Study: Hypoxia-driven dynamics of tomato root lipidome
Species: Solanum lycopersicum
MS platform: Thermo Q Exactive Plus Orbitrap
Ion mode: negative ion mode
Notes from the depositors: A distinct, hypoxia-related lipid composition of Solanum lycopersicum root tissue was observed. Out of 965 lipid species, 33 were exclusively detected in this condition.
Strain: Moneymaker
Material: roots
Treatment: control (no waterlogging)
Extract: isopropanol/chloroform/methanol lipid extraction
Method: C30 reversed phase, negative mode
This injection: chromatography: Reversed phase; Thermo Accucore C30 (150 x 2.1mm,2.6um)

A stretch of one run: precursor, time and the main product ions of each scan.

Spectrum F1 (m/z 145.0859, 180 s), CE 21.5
83.0488=0.02
99.9242=0.07
100.9322=0.76
101.9324=0.09
115.9193=1.00
116.9193=0.11
116.9271=0.05

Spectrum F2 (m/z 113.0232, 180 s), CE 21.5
68.9942=1.00

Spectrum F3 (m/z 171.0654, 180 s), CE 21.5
57.0356=0.05
59.0124=0.08
69.0226=0.46
69.0268=0.86
109.0649=0.10
115.9200=0.08
127.0752=1.00
127.1115=0.14
171.0656=0.42

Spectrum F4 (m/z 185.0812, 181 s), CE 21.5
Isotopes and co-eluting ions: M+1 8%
54.9010=0.05
70.0545=0.24
70.0588=0.26
99.9248=0.06
123.0802=0.11
125.0958=0.26
127.8885=0.06
138.8896=0.06
139.8887=0.10
140.8987=0.33
141.0909=1.00
156.8939=0.28
185.0811=0.75

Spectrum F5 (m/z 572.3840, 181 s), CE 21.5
56.9279=0.02
56.9303=0.04
71.0799=0.08
71.0837=0.04
161.9011=0.03
287.2861=0.44
288.2928=0.07
512.3626=1.00
513.3684=0.25

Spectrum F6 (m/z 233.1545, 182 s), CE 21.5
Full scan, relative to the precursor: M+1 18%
53.0438=0.01
54.0112=0.01
83.0485=0.01
88.0959=0.01
100.0149=0.01
159.0652=0.02
178.1910=0.01
188.9423=0.01
233.1543=1.00

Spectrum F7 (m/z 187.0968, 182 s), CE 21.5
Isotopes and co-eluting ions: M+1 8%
98.9374=0.02
99.9242=0.03
113.9250=0.03
115.9195=0.03
116.9276=0.01
125.0959=0.48
126.0994=0.02
141.1275=0.02
142.8973=0.02
143.8978=0.02
158.8921=0.03
159.8930=0.06
169.0863=0.02
187.0969=1.00

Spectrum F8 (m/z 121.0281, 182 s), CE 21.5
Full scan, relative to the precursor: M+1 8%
59.9931=0.02
94.0281=0.04
121.0282=1.00

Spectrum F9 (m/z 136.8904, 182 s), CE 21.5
68.9165=0.43
93.0329=0.10
108.8981=0.02
136.8905=1.00

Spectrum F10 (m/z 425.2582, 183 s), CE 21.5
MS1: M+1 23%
67.0518=0.02
102.8592=0.02
171.8570=0.02
425.2580=1.00

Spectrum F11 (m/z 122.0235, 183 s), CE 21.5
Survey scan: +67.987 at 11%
50.0328=0.04
94.0284=0.36
122.0235=1.00

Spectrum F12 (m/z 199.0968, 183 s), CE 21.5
82.0549=0.11
93.0331=0.17
96.9246=0.44
99.9244=0.32
110.9416=0.58
152.9148=0.20
154.8941=0.20
155.1067=0.99
155.8924=0.15
156.8936=0.13
162.8372=0.26
164.8351=0.31
182.8573=0.22
199.0965=1.00

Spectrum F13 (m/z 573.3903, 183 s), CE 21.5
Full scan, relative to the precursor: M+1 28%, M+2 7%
57.0423=0.06
69.0502=0.03
288.2925=0.40
513.3689=1.00

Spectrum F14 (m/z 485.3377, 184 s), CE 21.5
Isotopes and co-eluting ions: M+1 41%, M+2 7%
53.9276=0.02
214.0475=0.02
288.2927=1.00
485.3380=0.43

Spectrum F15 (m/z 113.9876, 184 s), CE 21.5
65.0189=0.03
68.9942=1.00
69.9976=0.95
73.9103=0.04
97.9298=0.71
113.9877=0.17

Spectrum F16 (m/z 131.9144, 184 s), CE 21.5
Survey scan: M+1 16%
70.9054=0.02
99.9244=0.06
100.9321=0.05
115.9193=1.00

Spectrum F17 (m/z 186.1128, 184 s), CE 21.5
56.0478=0.02
115.9190=0.02
120.8820=0.02
125.0959=0.60
127.8880=0.05
139.8884=0.04
141.9036=0.05
142.0936=0.03
142.8966=0.04
158.8926=0.05
169.0855=0.02
186.1127=1.00

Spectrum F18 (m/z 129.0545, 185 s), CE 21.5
84.9832=0.15
85.0279=0.67
99.9243=1.00
122.9374=0.15
129.0543=0.23

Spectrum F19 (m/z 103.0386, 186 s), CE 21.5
57.0332=0.76
59.0124=0.10
98.9026=0.09
99.9245=0.29
100.9245=1.00
100.9308=0.13
103.0387=0.53

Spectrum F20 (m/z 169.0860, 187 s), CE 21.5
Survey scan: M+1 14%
71.0487=0.06
87.0492=0.03
97.0643=0.03
125.0600=0.07
125.0959=1.00
134.8640=0.05
134.8935=0.05
141.0904=0.03
147.0548=0.03
169.0860=0.41

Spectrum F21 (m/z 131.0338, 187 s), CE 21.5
59.0122=0.03
69.0331=0.04
70.0865=0.21
70.0907=0.08
72.8901=0.03
85.0644=0.11
87.0437=0.29
98.9378=0.07
99.9243=0.27
113.9249=1.00
131.0341=0.13

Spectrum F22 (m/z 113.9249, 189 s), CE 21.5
68.9942=0.17
69.9976=0.14
70.0280=0.01
90.8617=0.01
97.9298=0.13
113.9249=1.00

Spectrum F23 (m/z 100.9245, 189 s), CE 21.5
99.9243=0.30
100.8992=0.01
100.9246=0.26
100.9321=1.00
100.9675=0.01

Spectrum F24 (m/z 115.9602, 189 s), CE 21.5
70.1990=0.09
99.9243=1.00
115.9586=0.05

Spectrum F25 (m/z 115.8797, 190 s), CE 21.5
99.9243=1.00
115.8823=0.05

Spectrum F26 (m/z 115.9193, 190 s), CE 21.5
99.9243=0.11
100.9244=0.01
115.9193=1.00

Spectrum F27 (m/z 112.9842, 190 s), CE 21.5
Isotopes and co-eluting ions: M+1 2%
68.9942=1.00
112.9842=0.10

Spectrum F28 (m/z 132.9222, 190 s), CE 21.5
100.9322=0.10
115.9194=1.00
116.9195=0.06
132.9222=0.18

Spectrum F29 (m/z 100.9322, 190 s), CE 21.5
99.9243=0.25
100.8977=0.01
100.9246=0.22
100.9321=1.00
100.9634=0.01

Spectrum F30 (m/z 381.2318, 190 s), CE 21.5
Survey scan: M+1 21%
69.5629=0.06
381.2317=1.00

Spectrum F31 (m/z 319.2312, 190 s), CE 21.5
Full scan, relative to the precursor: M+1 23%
160.8408=0.02
225.7977=0.02
274.7893=0.01
275.7859=0.01
319.2313=1.00

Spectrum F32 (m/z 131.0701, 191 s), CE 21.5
69.0328=0.03
70.8996=0.06
70.9038=0.12
85.0282=0.03
85.0643=0.13
87.0437=0.21
87.8659=0.03
88.0469=0.04
94.0300=0.03
95.1017=0.03
98.9379=0.05
99.9243=0.34
113.9249=1.00
131.0702=0.19

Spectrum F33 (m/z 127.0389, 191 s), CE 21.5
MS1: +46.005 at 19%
71.0740=0.46
71.0791=0.98
71.0826=0.51
71.0858=0.33
78.0097=0.24
83.0486=1.00
127.0388=0.34

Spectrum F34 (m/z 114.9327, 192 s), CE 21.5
68.9942=0.11
97.9300=0.11
99.9243=0.96
114.9327=1.00

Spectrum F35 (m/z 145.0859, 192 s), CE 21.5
99.9243=0.07
100.9322=0.91
101.0593=0.03
101.9323=0.10
115.9193=1.00
116.9195=0.10
116.9273=0.06

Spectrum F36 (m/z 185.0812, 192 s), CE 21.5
99.9245=0.06
123.0802=0.11
125.0961=0.17
127.8883=0.05
138.8895=0.06
140.8668=0.06
140.8988=0.21
141.0910=1.00
156.8937=0.33
176.8003=0.05
185.0813=0.60

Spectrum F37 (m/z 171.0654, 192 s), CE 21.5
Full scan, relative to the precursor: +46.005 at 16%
109.0649=0.07
115.9194=0.08
127.0750=1.00
127.1111=0.19
134.8934=0.06
153.0894=0.09
171.0653=0.28

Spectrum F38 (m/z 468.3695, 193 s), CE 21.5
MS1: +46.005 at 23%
52.0419=0.06
71.0791=0.13
71.0831=0.08
108.9215=0.03
180.1772=0.03
197.1873=0.03
214.1453=0.05
394.7651=0.04
468.3691=1.00

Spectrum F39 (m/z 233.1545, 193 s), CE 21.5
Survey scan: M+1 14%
83.0487=0.01
139.8929=0.01
159.0650=0.01
188.9413=0.01
233.1543=1.00

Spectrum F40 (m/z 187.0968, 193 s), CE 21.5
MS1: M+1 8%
59.0123=0.02
99.9242=0.02
100.9322=0.01
113.9249=0.02
115.9195=0.02
116.9270=0.02
125.0958=0.45
126.0992=0.04
142.8972=0.03
143.1062=0.02
143.8979=0.04
158.8920=0.04
159.8926=0.03
187.0969=1.00

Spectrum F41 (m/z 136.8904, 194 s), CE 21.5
93.0332=0.05
103.9093=0.01
136.8906=1.00

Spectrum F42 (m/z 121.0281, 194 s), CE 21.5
68.9078=0.39
68.9120=0.07
94.0281=0.04
100.9243=0.02
121.0282=1.00

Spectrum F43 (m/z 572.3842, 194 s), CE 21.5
56.9304=0.05
70.9351=0.09
224.0689=0.03
287.2866=0.36
288.2938=0.09
512.3629=1.00
513.3700=0.26

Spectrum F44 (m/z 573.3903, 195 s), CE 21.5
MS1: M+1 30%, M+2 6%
57.0423=0.06
224.0690=0.02
288.2927=0.34
513.3691=1.00

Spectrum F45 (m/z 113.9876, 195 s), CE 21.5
68.9943=1.00
69.9976=0.89
97.9298=0.68
113.9875=0.17

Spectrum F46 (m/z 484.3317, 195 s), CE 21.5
196.0372=0.09
214.0488=0.02
287.2863=1.00
288.2928=0.12
484.3318=0.91

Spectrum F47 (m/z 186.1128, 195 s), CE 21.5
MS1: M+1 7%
125.0958=0.68
127.8883=0.04
139.8886=0.04
141.9050=0.03
142.0943=0.04
142.8973=0.04
158.8922=0.06
169.0862=0.03
186.1127=1.00

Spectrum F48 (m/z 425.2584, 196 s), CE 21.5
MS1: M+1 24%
77.8962=0.01
104.9971=0.01
110.0105=0.01
154.9850=0.01
283.2478=0.01
300.2928=0.01
302.2182=0.02
425.2582=1.00

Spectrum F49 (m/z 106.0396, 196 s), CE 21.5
62.8199=0.14
70.6515=1.00
89.9240=0.24
95.1241=0.18

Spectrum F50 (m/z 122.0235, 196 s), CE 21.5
70.4242=0.36
94.0284=0.45
122.0235=1.00

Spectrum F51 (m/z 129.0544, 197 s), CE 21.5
78.9813=0.12
81.0184=0.12
84.9371=0.16
84.9837=0.18
85.0278=0.59
99.9243=1.00
100.9240=0.16
101.0228=0.14
106.8729=0.11
115.9190=0.14
129.0544=0.41

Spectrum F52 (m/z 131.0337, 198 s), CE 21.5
57.0330=0.04
85.0642=0.11
87.0437=0.26
98.9378=0.05
99.9244=0.28
113.9249=1.00
131.0336=0.11

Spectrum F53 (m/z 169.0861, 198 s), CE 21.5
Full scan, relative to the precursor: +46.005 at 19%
71.0487=0.06
82.9087=0.03
83.0097=0.03
97.0643=0.05
123.0806=0.04
125.0593=0.06
125.0958=1.00
134.8639=0.04
140.0986=0.03
161.8335=0.03
164.1040=0.03
169.0862=0.37

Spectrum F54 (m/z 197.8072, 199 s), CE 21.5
70.0865=0.24
70.0909=0.17
105.0952=0.05
120.8439=0.06
160.8412=0.09
162.0565=0.05
162.8379=0.29
197.8073=1.00

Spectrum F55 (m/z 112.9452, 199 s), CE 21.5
68.9942=1.00

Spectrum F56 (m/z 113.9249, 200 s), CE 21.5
68.9942=0.16
69.9976=0.13
97.9298=0.12
113.9249=1.00

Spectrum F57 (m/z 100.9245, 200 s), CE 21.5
99.9243=0.31
100.8961=0.01
100.9023=0.01
100.9246=0.26
100.9322=1.00
100.9652=0.01

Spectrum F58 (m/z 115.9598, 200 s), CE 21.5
99.9243=1.00
115.9625=0.05

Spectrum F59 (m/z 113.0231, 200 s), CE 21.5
68.9942=1.00

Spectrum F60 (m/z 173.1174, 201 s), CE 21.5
59.0123=0.08
85.9452=0.08
99.9243=0.76
100.9323=0.24
101.9402=0.04
111.0802=0.59
111.8912=0.03
115.9193=0.76
116.9272=1.00
127.1116=0.06
129.0907=0.04
129.8780=0.16
129.9350=0.14
173.1168=0.43

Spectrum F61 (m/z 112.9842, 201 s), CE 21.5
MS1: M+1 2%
68.9942=1.00
112.9842=0.09

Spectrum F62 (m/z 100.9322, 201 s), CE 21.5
99.9243=0.26
100.8981=0.01
100.9246=0.22
100.9321=1.00
100.9632=0.01

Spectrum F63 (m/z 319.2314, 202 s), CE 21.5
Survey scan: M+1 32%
56.9405=0.02
70.9678=0.05
70.9718=0.03
75.9508=0.02
160.8412=0.02
243.8143=0.03
274.7888=0.02
275.7871=0.05
319.2312=1.00

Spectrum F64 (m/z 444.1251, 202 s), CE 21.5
60.0134=0.10
99.9242=0.64
100.9323=0.16
115.9195=0.39
144.9225=0.47
334.9297=0.14
399.1257=1.00
413.1881=0.11
439.1566=0.14

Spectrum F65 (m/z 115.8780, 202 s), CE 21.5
99.9243=1.00
115.8820=0.05

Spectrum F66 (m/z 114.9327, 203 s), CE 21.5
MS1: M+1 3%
68.9943=0.08
97.9300=0.09
99.9243=1.00
114.9327=0.99

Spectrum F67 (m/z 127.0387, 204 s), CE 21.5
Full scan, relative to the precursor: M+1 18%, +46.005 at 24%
68.0155=0.23
70.9008=1.00
83.0488=0.87
127.0390=0.49

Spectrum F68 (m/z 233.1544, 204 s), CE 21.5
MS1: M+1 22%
83.0487=0.01
92.0612=0.01
129.0182=0.01
159.0646=0.01
188.9411=0.01
189.9419=0.01
191.2286=0.01
233.1543=1.00

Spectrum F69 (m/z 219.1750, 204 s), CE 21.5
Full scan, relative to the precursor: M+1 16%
187.8880=0.01
219.1749=1.00

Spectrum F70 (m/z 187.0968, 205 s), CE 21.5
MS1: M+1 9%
59.0122=0.02
68.9765=0.23
68.9808=0.04
99.9246=0.03
113.9250=0.03
115.9192=0.02
116.9269=0.02
125.0959=0.45
126.0992=0.02
142.8969=0.04
143.8979=0.03
158.8920=0.03
159.8928=0.04
187.0968=1.00

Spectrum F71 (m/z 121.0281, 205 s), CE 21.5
65.9923=0.02
75.9459=0.02
94.0282=0.06
100.9244=0.02
108.9611=0.02
121.0281=1.00

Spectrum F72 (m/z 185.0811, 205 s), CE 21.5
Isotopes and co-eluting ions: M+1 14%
86.8752=0.05
99.9246=0.11
123.0805=0.08
125.0959=0.24
127.8878=0.07
138.8892=0.12
139.8884=0.07
140.8990=0.21
141.0910=1.00
156.8939=0.39
185.0808=0.67

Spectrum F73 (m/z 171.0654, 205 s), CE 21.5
59.0125=0.07
109.0644=0.10
113.9247=0.09
115.9189=0.10
127.0752=1.00
127.1117=0.16
134.8932=0.08
171.0654=0.31

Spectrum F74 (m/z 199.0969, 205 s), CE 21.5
58.0512=0.11
96.9247=0.44
97.9299=0.24
99.9246=0.33
110.9415=0.60
137.8166=0.11
152.9150=0.19
154.9318=0.13
155.0700=0.19
155.1067=1.00
156.8939=0.26
182.8577=0.13
199.0967=0.86

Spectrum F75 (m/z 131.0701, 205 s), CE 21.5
85.0644=0.09
87.0437=0.26
98.9377=0.05
99.9243=0.42
113.0226=0.03
113.9249=1.00
131.0700=0.19

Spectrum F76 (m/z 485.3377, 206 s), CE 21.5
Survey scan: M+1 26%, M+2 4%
53.9276=0.05
68.9080=0.04
196.0373=0.09
214.0480=0.02
288.2926=1.00
485.3378=0.95

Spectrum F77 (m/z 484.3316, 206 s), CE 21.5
196.0375=0.09
214.0480=0.04
287.2863=1.00
288.2924=0.15
484.3314=0.98

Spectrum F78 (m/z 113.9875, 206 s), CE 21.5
68.9942=1.00
69.9976=0.79
97.9298=0.70
113.9876=0.18

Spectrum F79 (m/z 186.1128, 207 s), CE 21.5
69.0801=0.20
69.0844=0.27
99.9242=0.04
125.0958=0.69
127.8888=0.03
141.9032=0.03
142.8963=0.05
143.0714=0.03
158.8916=0.07
169.0866=0.03
186.1127=1.00

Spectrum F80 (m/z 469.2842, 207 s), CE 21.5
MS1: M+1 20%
142.8951=0.01
260.0879=0.01
321.2097=0.02
323.3872=0.01
389.9464=0.01
389.9990=0.01
469.2837=1.00

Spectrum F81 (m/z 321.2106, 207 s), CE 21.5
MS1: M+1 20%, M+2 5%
69.8953=0.01
96.9594=0.01
115.9196=0.01
321.2104=1.00

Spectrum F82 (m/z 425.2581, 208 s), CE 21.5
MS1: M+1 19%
69.4689=0.07
425.2578=1.00

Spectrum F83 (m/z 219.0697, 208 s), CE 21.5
219.1306=0.01
219.1749=1.00
219.2103=0.01
219.2191=0.01

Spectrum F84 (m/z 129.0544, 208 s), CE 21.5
69.9886=0.27
69.9928=1.00
72.9403=0.13
84.9372=0.20
84.9836=0.21
85.0280=0.54
99.9243=0.80
101.0232=0.14
118.8551=0.13
129.0544=0.40

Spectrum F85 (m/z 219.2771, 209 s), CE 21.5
219.0690=0.01
219.1302=0.01
219.1749=1.00
219.2102=0.01
219.2189=0.01

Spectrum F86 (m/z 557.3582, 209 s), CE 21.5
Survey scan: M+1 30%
61.9271=0.02
61.9303=0.05
70.9703=0.03
70.9745=0.02
152.9950=0.02
268.0598=0.03
288.2926=0.69
497.3358=0.02
511.3153=0.06
557.3570=1.00

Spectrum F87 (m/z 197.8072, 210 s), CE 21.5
98.9379=0.01
110.9417=0.01
153.0908=0.02
160.8412=0.11
162.8381=0.29
197.8073=1.00

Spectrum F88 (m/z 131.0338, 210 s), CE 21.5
75.9635=0.03
85.0644=0.12
87.0438=0.31
98.9377=0.06
99.9242=0.34
113.9249=1.00
131.0335=0.18

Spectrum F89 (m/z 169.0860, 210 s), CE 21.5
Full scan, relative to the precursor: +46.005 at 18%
57.0330=0.03
71.0487=0.10
97.0646=0.04
125.0592=0.09
125.0959=1.00
132.8665=0.03
134.8642=0.07
134.8932=0.19
160.9782=0.03
169.0860=0.39

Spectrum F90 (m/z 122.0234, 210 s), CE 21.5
64.9678=0.05
80.1158=0.05
94.0285=0.30
122.0236=1.00

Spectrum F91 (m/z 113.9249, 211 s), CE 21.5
63.0842=0.01
68.9942=0.16
69.9976=0.15
71.1025=0.03
97.9297=0.13
102.9738=0.01
113.9249=1.00
